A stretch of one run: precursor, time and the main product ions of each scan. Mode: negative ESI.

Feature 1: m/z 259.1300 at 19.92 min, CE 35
127.9408(0.143)
129.9819(0.350)
131.0332(0.058)
197.1157(0.082)
198.1107(0.027)
215.1950(0.082)
241.0889(1.000)
242.2179(0.036)

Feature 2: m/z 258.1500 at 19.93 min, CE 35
126.9575(0.038)
130.0841(1.000)
196.1892(0.113)
197.1826(0.216)
214.2086(0.059)
240.1067(0.120)
241.1874(0.377)

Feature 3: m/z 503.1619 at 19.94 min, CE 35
341.0923(0.085)
373.4052(0.168)
383.3131(0.146)
387.3031(0.124)
388.3300(0.186)
441.2891(0.114)
458.4154(0.246)
459.3583(0.380)
467.3371(0.081)
472.3501(0.161)
473.2276(0.112)
484.3620(0.668)
485.2646(1.000)
486.4403(0.143)

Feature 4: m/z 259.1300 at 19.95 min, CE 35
127.9932(0.144)
130.0114(0.346)
131.0952(0.046)
197.0875(0.046)
198.1196(0.027)
215.1443(0.102)
241.1122(1.000)
242.2123(0.044)

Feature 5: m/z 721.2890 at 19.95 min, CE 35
217.1586(0.120)
340.9804(0.574)
383.2360(0.857)
412.9146(0.104)
443.0174(0.452)
485.0584(0.109)
488.3241(0.088)
503.0222(0.441)
592.5040(0.044)
617.3406(0.047)
677.5703(0.084)
702.2956(1.000)
703.3372(0.842)
704.2195(0.048)

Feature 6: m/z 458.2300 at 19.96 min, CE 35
241.2249(0.037)
311.1187(0.023)
327.2074(0.078)
342.3100(0.025)
343.2361(0.028)
357.1719(0.161)
384.2617(0.280)
396.3412(0.078)
413.3312(0.056)
414.2813(1.000)
428.3943(0.186)
439.2422(0.061)
440.2699(0.298)

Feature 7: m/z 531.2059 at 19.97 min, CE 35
185.0621(0.046)
238.1924(0.059)
256.0825(0.147)
274.1808(0.076)
384.1907(0.063)
385.1749(0.096)
400.2479(0.046)
469.2530(0.051)
483.2584(0.055)
487.3876(0.049)
500.2834(0.048)
501.2864(0.142)
512.4691(0.225)
513.2587(1.000)

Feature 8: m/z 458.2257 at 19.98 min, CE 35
200.0748(0.023)
218.1906(0.025)
238.1910(0.026)
241.1996(0.036)
327.2200(0.067)
341.3303(0.037)
342.3174(0.033)
357.1950(0.167)
384.2652(0.276)
396.2097(0.103)
414.2209(1.000)
428.2579(0.148)
439.2358(0.061)
440.2733(0.269)

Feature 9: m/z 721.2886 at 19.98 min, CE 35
217.1084(0.143)
340.9869(0.614)
383.2194(1.000)
442.4578(0.081)
443.0643(0.256)
488.2622(0.065)
502.9711(0.470)
623.3060(0.087)
676.4777(0.103)
677.3344(0.119)
685.3029(0.083)
691.7070(0.069)
702.3849(0.798)
703.4792(0.686)

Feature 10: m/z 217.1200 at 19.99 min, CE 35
187.0581(1.000)
199.1394(0.023)

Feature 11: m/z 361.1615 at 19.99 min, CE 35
128.1202(0.702)
140.1621(0.143)
170.0353(0.754)
211.0299(0.137)
245.0416(0.270)
246.1852(0.518)
256.2794(0.252)
273.0906(0.293)
299.2715(0.144)
315.2434(0.302)
316.1691(0.334)
317.2458(0.436)
331.1973(0.612)
343.2477(1.000)

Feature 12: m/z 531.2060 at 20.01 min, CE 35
185.1343(0.060)
217.0796(0.050)
238.1380(0.061)
256.0908(0.219)
274.1647(0.090)
384.2230(0.070)
385.1801(0.083)
402.3322(0.059)
469.3408(0.051)
486.3602(0.045)
495.1934(0.046)
501.3002(0.179)
512.4669(0.227)
513.2752(1.000)

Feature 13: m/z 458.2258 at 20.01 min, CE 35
218.1812(0.024)
241.1766(0.020)
327.2240(0.063)
341.2861(0.032)
342.3419(0.033)
357.2260(0.175)
384.2111(0.274)
396.2422(0.078)
414.2605(1.000)
428.3525(0.148)
439.3477(0.057)
440.3683(0.271)

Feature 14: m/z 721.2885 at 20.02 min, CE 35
217.0668(0.112)
340.9753(0.493)
383.2339(0.976)
412.8108(0.135)
442.9234(0.532)
503.1334(0.506)
622.5157(0.104)
630.9890(0.067)
676.5213(0.072)
677.5439(0.075)
685.4157(0.110)
702.3676(1.000)
703.4393(0.737)
704.5206(0.068)

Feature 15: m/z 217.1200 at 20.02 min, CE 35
187.0533(1.000)
199.1489(0.029)

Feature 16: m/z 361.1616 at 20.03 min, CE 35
127.9118(0.748)
169.9123(0.627)
171.8326(0.490)
245.2542(0.103)
246.1462(0.122)
272.8340(0.199)
298.3296(0.120)
313.2241(0.087)
315.8285(0.235)
317.1339(0.486)
329.2129(0.075)
330.3139(0.166)
331.2446(0.565)
343.3015(1.000)

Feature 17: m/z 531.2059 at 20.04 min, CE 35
184.9609(0.067)
238.1908(0.066)
256.1936(0.234)
274.1862(0.127)
384.2045(0.075)
385.1049(0.083)
402.4105(0.040)
469.3498(0.067)
483.2746(0.045)
486.4029(0.072)
495.2982(0.077)
501.2944(0.184)
512.3957(0.280)
513.3100(1.000)

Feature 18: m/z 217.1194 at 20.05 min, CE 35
187.0815(1.000)
199.1436(0.025)

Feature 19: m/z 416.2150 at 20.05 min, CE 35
297.2597(0.120)
315.2241(0.196)
372.2940(1.000)
386.4373(0.022)
398.1219(0.113)

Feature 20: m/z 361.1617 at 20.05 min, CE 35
128.0636(0.888)
170.0751(0.382)
171.8691(0.317)
193.0468(0.220)
211.0236(0.512)
246.1680(0.318)
272.1864(0.202)
273.2120(0.248)
315.2563(0.209)
316.2784(0.343)
317.3168(0.494)
330.2955(0.548)
331.2047(0.511)
343.2265(1.000)

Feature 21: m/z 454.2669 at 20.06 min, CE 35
195.0790(0.040)
198.1956(0.083)
206.1540(0.079)
224.1128(0.171)
242.2220(0.426)
290.1408(0.186)
308.2234(1.000)
365.3024(0.029)
392.2873(0.034)
393.3982(0.043)
409.4246(0.036)
410.4054(0.080)
436.2003(0.423)
437.2689(0.093)

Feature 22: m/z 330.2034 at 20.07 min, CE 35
229.2126(0.063)
286.1950(1.000)
312.2630(0.023)

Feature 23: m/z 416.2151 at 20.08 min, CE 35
297.2657(0.057)
315.2260(0.126)
372.2512(1.000)
398.2346(0.043)

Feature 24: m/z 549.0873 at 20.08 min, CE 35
193.0036(0.023)
211.0445(0.060)
305.1509(0.085)
323.1498(0.240)
437.1157(1.000)
503.0738(0.073)
504.3463(0.025)
530.2944(0.155)
531.2653(0.077)

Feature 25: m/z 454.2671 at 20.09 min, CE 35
180.2050(0.051)
195.0470(0.050)
198.1120(0.086)
206.1363(0.077)
224.0653(0.225)
242.0882(0.496)
290.2363(0.158)
308.2303(1.000)
339.1835(0.026)
366.1500(0.070)
410.1069(0.150)
436.2162(0.442)
437.3877(0.034)
445.3085(0.037)

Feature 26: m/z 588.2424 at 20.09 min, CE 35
238.1780(0.132)
256.2194(0.253)
313.1995(0.055)
331.2780(0.035)
442.2958(0.030)
476.2287(0.035)
525.4141(0.026)
526.2620(0.028)
543.3563(0.076)
544.4486(0.089)
557.3958(0.041)
558.4504(0.040)
569.3082(0.274)
570.3328(1.000)

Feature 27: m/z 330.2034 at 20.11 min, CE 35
229.1382(0.081)
268.1357(0.021)
286.2049(1.000)
312.1346(0.032)

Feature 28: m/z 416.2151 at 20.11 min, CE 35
297.3026(0.089)
315.2307(0.142)
371.1794(0.028)
372.2622(1.000)
398.3590(0.041)

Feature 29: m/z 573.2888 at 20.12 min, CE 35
511.2838(0.052)
537.1683(0.022)
555.2723(1.000)
556.1857(0.032)

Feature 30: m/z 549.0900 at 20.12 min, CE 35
210.9845(0.055)
305.0513(0.100)
323.0902(0.219)
437.2321(1.000)
503.0758(0.128)
506.2033(0.020)
530.2756(0.131)
531.3421(0.051)

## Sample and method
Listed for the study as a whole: food metagenome, blank sample
Mass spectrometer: LTQ-FT (Thermo Fisher Scientific)
Run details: organism: food metagenome; food: Natto
Study: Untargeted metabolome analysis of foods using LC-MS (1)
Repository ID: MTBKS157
